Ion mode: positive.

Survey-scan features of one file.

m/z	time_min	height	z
545.477	16.43	2.2e1	-
186.145	16.43	2.0e1	-
658.619	16.44	6.0e1	-
652.665	16.44	4.2e1	-
612.609	16.44	3.8e1	-
657.606	16.44	3.5e1	-
838.579	16.44	1.9e1	-
543.554	16.44	1.6e1	-
421.310	16.44	1.5e1	-
628.565	16.45	5.4e1	-
512.517	16.45	4.7e1	-
631.589	16.45	4.7e1	-
129.991	16.45	2.3e1	-
712.670	16.45	2.2e1	-
486.496	16.45	1.7e1	-
479.427	16.45	1.4e1	-
565.541	16.46	5.4e1	-
520.480	16.46	3.9e1	-
677.664	16.46	3.2e1	-
703.675	16.46	2.0e1	-
497.473	16.46	1.8e1	-
756.737	16.46	1.8e1	-
495.469	16.46	1.7e1	-
621.596	16.46	6.4e1	-
589.539	16.46	4.8e1	-
793.559	16.46	3.7e1	1
838.829	16.46	1.5e1	-
605.557	16.47	5.3e1	-
362.920	16.47	5.0e1	-
647.623	16.47	4.2e1	-
146.977	16.47	3.6e1	-
601.531	16.47	3.6e1	-
629.569	16.47	3.5e1	-
559.489	16.47	3.0e1	-
480.429	16.47	2.7e1	-
427.302	16.47	1.8e1	-
579.556	16.48	6.0e1	-
656.601	16.48	4.6e1	-
716.701	16.48	4.1e1	-
544.472	16.48	3.6e1	-
541.550	16.48	3.2e1	-
711.621	16.48	9.1e0	-
598.600	16.49	4.7e1	-
520.471	16.49	4.2e1	-
537.507	16.49	4.0e1	-
566.883	16.49	3.4e1	-
498.899	16.49	2.9e1	-
730.723	16.49	2.4e1	-
938.722	16.49	8.1e0	-
522.496	16.50	6.1e1	-
617.570	16.50	5.1e1	-
551.531	16.50	4.8e1	-
563.524	16.50	4.5e1	-
645.602	16.50	4.1e1	-
615.554	16.50	3.7e1	-
685.615	16.50	2.6e1	-
609.609	16.51	5.3e1	-
633.593	16.51	4.6e1	-
637.623	16.51	4.4e1	-
597.611	16.51	3.9e1	-
749.521	16.51	3.1e1	-
665.674	16.51	2.9e1	-
591.551	16.51	5.2e1	-
146.980	16.51	4.3e1	-
704.686	16.51	4.0e1	-
680.683	16.51	3.9e1	-
341.263	16.51	3.0e1	-
103.955	16.51	2.9e1	-
514.533	16.51	2.6e1	-
770.817	16.51	2.5e1	-
397.323	16.52	6.7e1	-
560.505	16.52	5.4e1	-
628.576	16.52	5.1e1	-
663.643	16.52	4.3e1	-
705.509	16.52	4.2e1	-
679.659	16.52	3.4e1	-
720.738	16.52	3.0e1	-
585.504	16.52	2.9e1	-
533.471	16.52	2.8e1	-
492.451	16.52	2.0e1	-
476.414	16.52	1.4e1	-
688.655	16.53	5.6e1	-
644.609	16.53	5.6e1	-
600.535	16.53	4.6e1	-
546.494	16.53	4.1e1	-
518.466	16.53	2.6e1	-
530.830	16.53	1.9e1	-
664.653	16.54	6.6e1	-
593.565	16.54	6.4e1	-
567.560	16.54	5.2e1	-
612.641	16.54	3.9e1	-
542.543	16.54	3.8e1	-
611.607	16.54	3.5e1	-
802.781	16.54	2.3e1	-
136.019	16.54	1.7e1	-
490.433	16.54	1.5e1	-
674.647	16.55	6.3e1	-
692.696	16.55	5.2e1	-
656.593	16.55	4.8e1	-
597.597	16.55	4.1e1	-
